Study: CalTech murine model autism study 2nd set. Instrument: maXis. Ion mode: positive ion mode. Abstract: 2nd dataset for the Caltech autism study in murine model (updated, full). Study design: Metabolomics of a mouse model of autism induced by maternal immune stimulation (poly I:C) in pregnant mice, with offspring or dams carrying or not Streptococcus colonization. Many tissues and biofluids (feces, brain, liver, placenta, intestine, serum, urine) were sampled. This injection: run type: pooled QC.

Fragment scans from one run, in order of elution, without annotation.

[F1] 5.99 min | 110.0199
strong (>30%): 87.0045 96.0114
medium (5-30%): 99.9464

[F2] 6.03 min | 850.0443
strong (>30%): 808.0027
medium (5-30%): 129.0987 133.0504 159.0789 168.0730 215.0987 247.9345 274.0940 287.0477 311.1661 377.1313 406.1588 431.9498 436.8909 437.2175 478.8613 516.8573 516.9153 537.8846 574.7463 591.9578 616.9111 675.9595 682.3947 691.7661 694.0247 736.8978 741.9542 745.0822 746.4628 808.1879 809.0056 844.3348 847.3064 847.4191 850.0468

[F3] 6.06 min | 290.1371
strong (>30%): 290.1375
medium (5-30%): 83.0853 90.9732 115.9615 137.0095 170.9128 184.0764 192.0757 194.9895 205.2010 220.9033 237.9827 245.1215 246.9644 248.9989 267.2171 280.0531 288.2043

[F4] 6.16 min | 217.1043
strong (>30%): 217.1057
medium (5-30%): 84.9514 105.0056 127.9876 133.9330 149.0623 161.0195 161.0777 170.9804 191.1055 195.0406 214.0107

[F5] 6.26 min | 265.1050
strong (>30%): 265.1040
medium (5-30%): 133.0974 144.9960 162.9808 205.0152 223.0383 223.0523 237.1502
weak (<5%): 181.0138 206.0261

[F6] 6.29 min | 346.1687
strong (>30%): 179.1427 346.1638
medium (5-30%): 126.0228 175.1621 180.1456 183.0471 312.9251
weak (<5%): 179.1834 238.9783 249.9949

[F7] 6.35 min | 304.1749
strong (>30%): 113.0603 267.8025
medium (5-30%): 90.9765 115.0645 129.0218 138.9986 157.0096 157.1070 175.0254 185.0819 203.0951 213.0750 219.0891 231.0872 233.0486 239.0964 242.8877 244.0377 255.9816 261.9069 268.9075 279.0626 285.1797 287.1469 293.1075 300.9891 304.1764
weak (<5%): 205.1050

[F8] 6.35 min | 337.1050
strong (>30%): 337.1052
medium (5-30%): 80.9474 125.9547 158.9304 158.9640 179.0307 200.0177 213.0416 221.0450 276.8760 279.1601 280.7967 280.8575 293.8356 312.9269 322.8991 330.9781 335.1700 335.2165
weak (<5%): 127.0155 218.0917

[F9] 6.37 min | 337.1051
strong (>30%): 337.1036
medium (5-30%): 82.9443 158.9307 214.9853 217.0188 233.9499 235.0159 236.1310 236.9137 237.0811 238.9429 256.9691 266.9219 268.0398 273.9521 278.8782 292.9681 294.9240 294.9644 319.2325 335.2163
weak (<5%): 124.9979

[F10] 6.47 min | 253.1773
strong (>30%): 118.9922 137.0029 194.9999 195.0384 210.9335 213.0046 229.9967 249.0044
medium (5-30%): 99.0839 115.0193 134.9662 135.1237 152.9741 155.0244 158.9595 159.0189 165.1406 170.9869 172.0167 177.0292 177.0885 192.8534 201.0681 206.0291 207.0527 210.9639 211.9909 212.9664 214.9802 220.9474 235.1180 235.1611 237.1225 238.9978 241.0259 241.2217

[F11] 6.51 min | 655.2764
strong (>30%): 655.2757
medium (5-30%): 156.0484 165.0086 188.9177 509.2967 523.2395 564.8296 584.0113 596.2701 599.9557 653.4152
weak (<5%): 132.9841 134.0179 250.8800 279.1258 307.9360 337.0983 378.8820 474.8803 478.2455 482.9628 496.9288 517.2842 522.2230 527.9101 530.8987 532.8035 536.2347 546.9605 553.9052 554.8710 569.9303 576.7922 600.0305 634.5946 637.2523

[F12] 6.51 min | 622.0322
strong (>30%): 622.0298
medium (5-30%): 160.9230 203.9342 243.9470 245.9865 246.9131 247.9273 256.9359 260.8196 268.9153 289.9377 290.9352 298.9292 304.9563 309.9381 317.1604 331.9487 334.9526 349.9647 415.9425 442.9378 443.0039 452.9375 455.9934 476.0028 477.9736 501.0651 503.8617 504.9456 537.0173 538.8161 540.0034 567.5805 582.9135 605.4059 620.4092

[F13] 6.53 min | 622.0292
strong (>30%): 622.0333
medium (5-30%): 164.9839 182.9656 186.8859 187.9447 189.0491 204.9727 233.0060 243.9446 259.1194 263.9482 269.9320 274.9304 286.9202 288.8581 291.9373 294.9319 309.9561 325.1142 340.8488 343.0242 351.2053 357.0182 373.9543 381.9980 393.9638 425.4023 478.8829 484.6643 494.9336 503.0021 503.8750 508.9551 540.0076 558.0143 602.9919

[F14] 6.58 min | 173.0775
strong (>30%): 150.0143 173.0806
medium (5-30%): 78.9961 116.9958 122.0238 132.0020 146.0369 148.9962 149.9942 151.9698 156.9823

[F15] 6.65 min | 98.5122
strong (>30%): 96.0107 98.5120
medium (5-30%): 87.5030 88.0058 95.5114

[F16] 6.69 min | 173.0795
strong (>30%): 150.0140 173.0761
medium (5-30%): 103.9741 125.9886 131.0129 131.9321 132.0043 148.9767 149.0202 153.9606 155.9827

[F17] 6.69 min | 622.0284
strong (>30%): 622.0309
medium (5-30%): 245.9443 252.9885 264.9355 266.9655 267.9391 292.9359 309.9581 318.8694 337.1009 344.8699 349.9691 367.8354 380.2252 391.0934 393.3829 395.9723 414.8491 424.0319 446.7986 446.9566 447.1800 448.1961 452.8094 452.9119 477.9578 485.1130 502.8813 508.8451 512.8361 517.8593 519.9977 548.8713 558.0129 564.9086 590.7304

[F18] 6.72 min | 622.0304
strong (>30%): 622.0292
medium (5-30%): 104.1075 115.9582 143.0527 158.9370 208.9744 212.9477 249.9530 253.0257 282.9559 285.9471 289.1234 290.9120 302.9203 308.9400 332.9304 337.1012 351.9628 373.9551 400.0677 413.0665 442.8239 459.4950 475.9817 481.8513 489.8729 502.8179 518.9201 526.1711 531.7297 536.7971 537.9411 543.1398 547.3251 560.9502 619.2330

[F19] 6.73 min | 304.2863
strong (>30%): 88.0769 107.0716 121.0397 122.0826 134.9440 219.1013 227.0258 240.9870 243.2007 246.9573 254.9453 256.2751 257.0058 259.7101 302.2674

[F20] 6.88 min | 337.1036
strong (>30%): 337.1069
medium (5-30%): 80.9464 83.0218 132.9899 143.0950 151.0687 179.9890 232.9282 255.0641 276.8717 277.1750 287.9962 290.9162 291.0353 293.9550 308.9020 317.9612 335.2108
weak (<5%): 237.9462 291.2343 296.9026 308.1878

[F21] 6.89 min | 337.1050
strong (>30%): 337.1014
medium (5-30%): 133.0876 136.0613 164.9349 178.9697 180.9254 195.0988 216.9561 235.9516 256.9892 292.9535 327.0008 335.1932
weak (<5%): 296.9565 335.2231

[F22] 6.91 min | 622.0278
strong (>30%): 622.0312
medium (5-30%): 152.9743 161.9874 168.0044 176.0337 185.0124 186.0112 234.9312 242.9306 246.9220 265.0770 278.9707 285.9489 326.9659 331.9435 353.7449 391.1696 413.9724 427.8310 437.8464 444.8358 474.8261 477.9816 505.1407 525.0060 528.8047 540.0103 555.7842 558.0016 558.0397 562.8374
weak (<5%): 170.9691 267.9380 309.9985 478.7949 577.9769

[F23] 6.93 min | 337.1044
strong (>30%): 337.1048
medium (5-30%): 136.9998 158.9647 185.0431 193.0029 215.0590 234.9344 239.0163 250.1776 272.9198 292.9625 335.2157
weak (<5%): 279.1648 292.9405 296.9000 335.1234

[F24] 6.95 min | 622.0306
strong (>30%): 622.0285
medium (5-30%): 128.9492 153.0114 190.9718 207.1161 226.0258 226.9836 228.9468 229.9120 243.9429 244.9260 249.0059 270.9880 282.9052 308.9706 317.1949 329.9496 331.9489 334.9583 378.8656 380.8083 384.9394 410.8314 414.9272 415.9846 433.1971 437.1980 453.1417 477.9803 498.9300 506.8249 556.6776 559.9239 563.4229 583.1104 619.4144

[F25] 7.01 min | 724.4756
strong (>30%): 437.1911
medium (5-30%): 158.9659 172.0932 173.0871 215.1063 221.0845 313.0044 352.9021 381.4290 389.8368 390.8916 416.0083 437.1334 438.2010 439.1261 439.2059 439.6832 446.7544 456.8669 472.8517 482.8168 528.9162 530.8910 548.9449 560.3641 565.9307 590.8425 606.7046 622.0352 628.7874 648.7942 708.7411
weak (<5%): 381.1617 437.8077 497.0676 595.7389

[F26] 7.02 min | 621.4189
strong (>30%): 621.4201
medium (5-30%): 329.9518 560.8049
weak (<5%): 80.9437 86.0976 149.0957 208.9698 224.9810 243.9405 245.9315 274.9283 291.0169 291.9419 333.9370 337.0969 371.1295 384.8825 391.9206 406.9337 411.9731 418.9462 436.9189 462.2134 483.7602 501.8654 502.7007 506.1281 510.9008 520.9996 536.8376 560.8654 566.0198 592.8868 596.0240 601.4453 604.1977

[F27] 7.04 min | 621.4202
strong (>30%): 621.4208
medium (5-30%): 156.9906 193.0130 277.9852 311.9444 321.8202 462.9794 540.8632
weak (<5%): 152.9486 196.9408 246.9186 268.0667 272.9340 288.8796 289.9377 308.9698 323.0260 338.2313 346.9319 393.9743 425.1433 431.6846 434.8922 475.9866 476.0685 482.9308 506.9107 520.8204 530.8425 540.0109 560.9821 595.2159 608.9187 614.2286 614.2650 619.0667

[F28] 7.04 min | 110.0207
strong (>30%): 86.0065 87.0044 96.0092 97.0181 99.0161 107.0076
medium (5-30%): 97.1186 106.0144

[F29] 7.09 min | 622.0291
strong (>30%): 433.9433 622.0308
medium (5-30%): 80.9493 105.9878 125.9951 141.0650 158.9624 167.9869 172.9844 180.9770 181.9899 198.8564 216.9450 243.9398 248.9188 269.9814 289.9467 290.9284 322.2428 330.9142 331.9583 337.1129 346.9003 393.9662 397.7510 410.0034 418.8820 424.0103 424.9028 450.8113 462.0212 465.9437 511.0221 540.0153 558.0229 580.1959

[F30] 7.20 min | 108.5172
strong (>30%): 98.5106
medium (5-30%): 87.0072 97.5108 106.5217

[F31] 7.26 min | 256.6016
strong (>30%): 135.0822 177.0147 245.0927
medium (5-30%): 107.0840 111.0815 113.9754 125.1270 135.9711 141.9562 154.9594 156.9729 159.0119 160.0232 160.0488 162.9675 178.0503 186.9737 188.9394 190.0604 195.0366 199.0661 200.9833 209.0205 212.9334 213.0065 214.9902 219.2112 225.0233 227.0609 235.0646 236.0940 237.2386 240.8774 243.0338 251.0597 254.0975

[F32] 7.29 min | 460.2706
strong (>30%): 119.0845 135.0795 415.2161 434.1824 460.2721
medium (5-30%): 81.0348 129.0580 133.0648 139.0750 178.9412 187.0888 244.9418 252.9436 258.9386 273.0086 281.0763 281.1446 291.0163 297.7726 301.9224 316.8802 338.9268 339.2081 353.0049 370.2585 373.1353 379.8461 381.0669 393.1728 398.0105 398.0366 415.1750 416.2170 422.9260 440.9830 458.3377

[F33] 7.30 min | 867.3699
strong (>30%): 453.1663
medium (5-30%): 454.1721 455.1634

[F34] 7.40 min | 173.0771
strong (>30%): 150.0151 173.0799
medium (5-30%): 88.0126 113.9408 115.0434 132.0043 148.9420 150.9803 151.0207
weak (<5%): 99.0048

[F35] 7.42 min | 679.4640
strong (>30%): 679.4623
medium (5-30%): 353.3176 379.9131 435.8665 538.8972 540.9740 596.8303 616.8809 658.5439 676.5009
weak (<5%): 134.9828 142.9498 173.0401 193.1600 211.0005 371.8998 390.2562 404.9282 430.7734 438.1884 459.3257 486.9197 501.1189 514.2981 557.0046 562.8700 566.8893 576.8418 577.9739 578.8415 580.9841 621.8811 631.4311 634.7484 665.1331 676.6786

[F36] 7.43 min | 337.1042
strong (>30%): 337.1014
medium (5-30%): 135.0012 146.9940 158.9700 164.9279 236.9305 252.3124 258.9357 274.9883 276.9385 277.1985 288.8903 288.9061 294.9409 306.9539 313.8286 335.2171
weak (<5%): 136.0115 232.9151 253.0279 312.9308

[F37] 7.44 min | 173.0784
strong (>30%): 150.0151 173.0777
medium (5-30%): 83.0224 130.0419 131.9714 132.0089 132.9893 149.9904 154.9695 156.9637

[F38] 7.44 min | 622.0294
strong (>30%): 622.0319
medium (5-30%): 226.9762 238.8528 258.9252 268.9353 283.9565 289.0723 289.9438 294.9332 311.9450 321.2459 331.9547 354.9775 364.7983 373.0118 389.2646 394.7416 395.9720 430.9209 444.8637 474.8115 477.9929 500.7863 508.8919 516.8180 540.7745 541.0156 552.8512 558.8790 559.7838 561.0602 561.7408 565.2018 566.8433 573.9039 619.9191

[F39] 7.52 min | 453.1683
strong (>30%): 453.1665
medium (5-30%): 80.9486 196.9055 212.9467 216.9107 264.9634 268.8048 285.0108 286.9535 289.0231 293.2259 306.8829 311.9218 318.9348 330.9219 331.9442 335.9168 383.0896 390.9808 397.2348 403.4348 408.8983 437.1760
weak (<5%): 127.9753 204.8871 368.9222 417.9550

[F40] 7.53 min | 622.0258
strong (>30%): 622.0283
medium (5-30%): 158.9608 175.0332 183.9597 246.0400 252.8906 252.9371 269.9365 303.1316 307.8556 311.9572 312.9333 337.0981 368.9602 370.0276 380.8589 392.9630 410.8670 420.2352 433.0510 438.1593 468.8222 472.6503 477.9993 486.2256 500.1606 503.8709 514.8290 515.1841 518.7362 531.8129 558.0184 558.9874 562.0399 597.9892 609.2138
